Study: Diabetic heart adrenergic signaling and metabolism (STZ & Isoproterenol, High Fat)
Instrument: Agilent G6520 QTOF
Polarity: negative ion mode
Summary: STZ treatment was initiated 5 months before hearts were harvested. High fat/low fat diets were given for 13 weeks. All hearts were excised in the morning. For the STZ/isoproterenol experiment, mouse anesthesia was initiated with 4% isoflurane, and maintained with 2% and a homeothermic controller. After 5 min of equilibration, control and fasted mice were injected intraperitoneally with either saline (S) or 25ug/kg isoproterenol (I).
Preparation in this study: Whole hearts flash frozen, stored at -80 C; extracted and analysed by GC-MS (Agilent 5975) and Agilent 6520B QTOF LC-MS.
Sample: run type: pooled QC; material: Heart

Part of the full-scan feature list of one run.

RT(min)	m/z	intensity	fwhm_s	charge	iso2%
1.60	626.510	1.4e4	37	1	45
1.85	313.088	6.9e3	12	-	-
1.87	577.324	9.3e3	18	-	-
1.87	575.311	6.0e3	20	1	-
1.88	671.249	1.5e4	20	1	40
1.90	628.313	2.4e4	17	1	18
1.90	554.320	2.2e4	17	1	-
1.90	556.307	2.0e4	15	1	25
1.90	481.223	1.0e4	17	-	-
1.90	582.340	6.8e3	15	1	47
1.90	566.307	4.8e3	17	1	27
1.92	626.328	3.1e4	19	1	-
1.92	578.319	1.6e4	20	1	85
1.92	530.287	1.3e4	18	1	-
1.92	552.298	9.4e3	21	-	-
1.92	628.510	8.9e3	16	-	-
1.92	435.239	6.5e3	15	1	-
1.92	480.294	6.2e3	18	-	-
1.93	602.295	2.5e4	20	1	62
1.93	409.224	1.0e4	17	1	-
1.93	697.278	8.8e3	15	1	12
1.93	627.513	8.6e3	12	-	-
1.95	995.984	3.1e4	18	1	5
1.95	437.241	1.1e4	22	1	55
1.95	598.297	6.9e3	18	1	-
1.97	433.225	6.4e3	15	1	-
1.97	727.974	5.5e3	19	1	-
1.97	532.285	5.3e3	17	-	-
1.98	414.281	8.9e3	19	-	-
2.00	389.254	1.2e4	12	-	-
2.02	415.291	2.7e4	19	1	-
2.02	327.222	1.8e4	16	1	-
2.02	389.250	1.3e4	12	1	-
2.02	303.223	1.1e4	16	-	-
2.02	253.208	5.2e3	16	1	-
2.02	311.227	5.0e3	14	1	-
2.03	413.278	3.3e4	20	-	-
2.03	309.213	2.2e4	16	1	-
2.03	445.174	2.1e4	19	1	-
2.03	329.239	1.9e4	14	1	-
2.03	461.277	1.4e4	19	1	-
2.03	309.264	1.2e4	17	1	-
2.03	285.214	8.4e3	15	1	-
2.03	331.254	6.4e3	15	1	-
2.03	463.290	5.9e3	20	-	-
2.05	283.253	2.9e4	17	1	-
2.05	336.316	2.7e4	13	1	5
2.05	695.292	1.8e4	18	1	-
2.05	461.342	6.2e3	11	-	-
2.05	417.281	5.2e3	8	-	-
2.07	281.239	2.0e5	16	1	-
2.07	255.224	1.2e5	14	1	2
2.07	277.113	1.0e4	19	-	-
2.07	618.565	6.9e3	14	-	-
2.08	279.224	2.5e5	13	1	-
2.08	59.012	2.9e4	20	-	-
2.08	121.036	2.0e4	16	1	-
2.08	473.205	1.1e4	19	1	-
2.12	590.535	1.4e4	15	1	-
2.13	223.020	1.9e4	10	1	12
2.13	239.051	1.4e4	10	1	16
2.13	165.035	1.3e4	11	1	9
2.13	405.144	1.1e4	12	1	-
2.13	297.038	9.4e3	11	1	26
2.13	652.510	8.2e3	8	-	-
2.13	641.553	7.3e3	10	1	27
2.13	650.555	6.9e3	9	-	-
2.13	551.321	4.8e3	13	-	-
2.15	727.531	6.2e3	9	1	-
2.17	790.517	2.7e5	8	1	-
2.17	793.550	9.0e3	6	-	-
2.17	848.479	7.7e3	7	1	53
2.18	626.510	6.0e4	7	-	-
2.18	703.488	2.4e4	6	1	53
2.18	391.247	1.8e4	24	1	-
2.18	821.606	1.2e4	8	1	44
2.18	258.066	9.0e3	8	-	-
2.18	421.134	7.7e3	29	1	43
2.18	868.539	7.5e3	11	1	70
2.18	279.033	7.3e3	15	-	-
2.20	393.256	8.8e3	10	1	20
2.22	627.463	9.5e4	6	-	-
2.22	629.464	4.3e4	9	1	13
2.22	628.475	4.3e4	5	-	-
2.23	653.473	2.2e5	9	-	-
2.23	655.481	1.2e5	10	-	-
2.23	656.500	4.7e4	4	1	-
2.25	670.570	1.5e4	14	1	47
2.25	686.584	1.2e4	15	-	-
2.28	658.523	9.7e3	8	-	-
2.30	683.555	2.1e4	12	-	-
2.30	687.572	5.0e3	15	-	-
2.31	684.579	3.7e4	15	1	-
2.31	681.502	3.0e4	12	-	-
2.31	679.507	2.1e4	9	1	-
2.31	134.889	7.2e3	11	1	32
2.33	955.947	5.0e5	14	1	32
2.33	682.566	4.3e4	14	-	-
2.33	982.964	2.2e4	15	1	6
2.33	614.510	1.7e4	9	1	42
